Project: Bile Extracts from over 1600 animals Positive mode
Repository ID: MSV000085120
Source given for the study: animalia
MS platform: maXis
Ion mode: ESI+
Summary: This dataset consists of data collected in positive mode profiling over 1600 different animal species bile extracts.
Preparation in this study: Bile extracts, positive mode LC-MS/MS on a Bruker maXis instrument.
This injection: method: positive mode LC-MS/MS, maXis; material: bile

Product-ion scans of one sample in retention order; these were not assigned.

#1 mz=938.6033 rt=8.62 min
> 60 %:
226.9551	855.6475
25–60 %:
134.9948	158.9574	184.0737	200.9419	216.9221	394.8897	472.8779	530.8754

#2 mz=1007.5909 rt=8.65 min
> 60 %:
939.6019
25–60 %:
940.5995
5–25 %:
941.5151	941.6038
≤ 5 %:
394.8693	939.2097	942.6100

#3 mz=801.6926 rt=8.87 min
> 60 %:
184.0718
5–25 %:
135.0027	158.9672	185.0782	200.9546	216.9230	226.9489	270.9782
≤ 5 %:
260.9416	378.9189

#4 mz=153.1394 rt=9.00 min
> 60 %:
153.1384
5–25 %:
96.0805	111.0894	112.0988	125.1076
≤ 5 %:
98.0797	98.1052	126.0918	137.1137

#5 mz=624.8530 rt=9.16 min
> 60 %:
622.0314
5–25 %:
158.9648	216.9220	226.9480	475.9914	477.9905	539.9390	540.0062	621.9319	623.0410

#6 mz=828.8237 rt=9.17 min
> 60 %:
226.9514
25–60 %:
216.9226
5–25 %:
158.9664	184.0706	200.9516	218.9204	352.8628	352.8959	362.9196	420.8706

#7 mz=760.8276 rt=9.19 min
> 60 %:
184.0719
25–60 %:
216.9237	226.9522
5–25 %:
158.9643	200.9484	218.9200	226.9135	352.8940	420.8716
≤ 5 %:
244.9741

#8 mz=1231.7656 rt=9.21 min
> 60 %:
1231.7793
25–60 %:
226.9522	1198.7690	1199.7672
5–25 %:
158.9701	216.9199	995.6095	1198.6538	1198.8394	1200.7827

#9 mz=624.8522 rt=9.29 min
> 60 %:
622.0308
25–60 %:
226.9483
5–25 %:
125.9922	158.9641	216.9228	218.9183	393.9714	540.0071	558.0218	623.0347

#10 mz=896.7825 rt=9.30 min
> 60 %:
226.9500
5–25 %:
158.9581	216.9184	218.9199	270.9807	352.8947	362.9104	420.8759	488.8739	556.8633

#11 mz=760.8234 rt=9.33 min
> 60 %:
226.9526
25–60 %:
184.0730	216.9205
5–25 %:
158.9638	200.9556	218.9218	352.8986	354.8854	362.9219	422.8819

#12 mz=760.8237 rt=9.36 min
> 60 %:
216.9227	226.9498
25–60 %:
158.9630	184.0745	218.9224
5–25 %:
135.0066	294.9356	352.8952	362.9197	420.8814
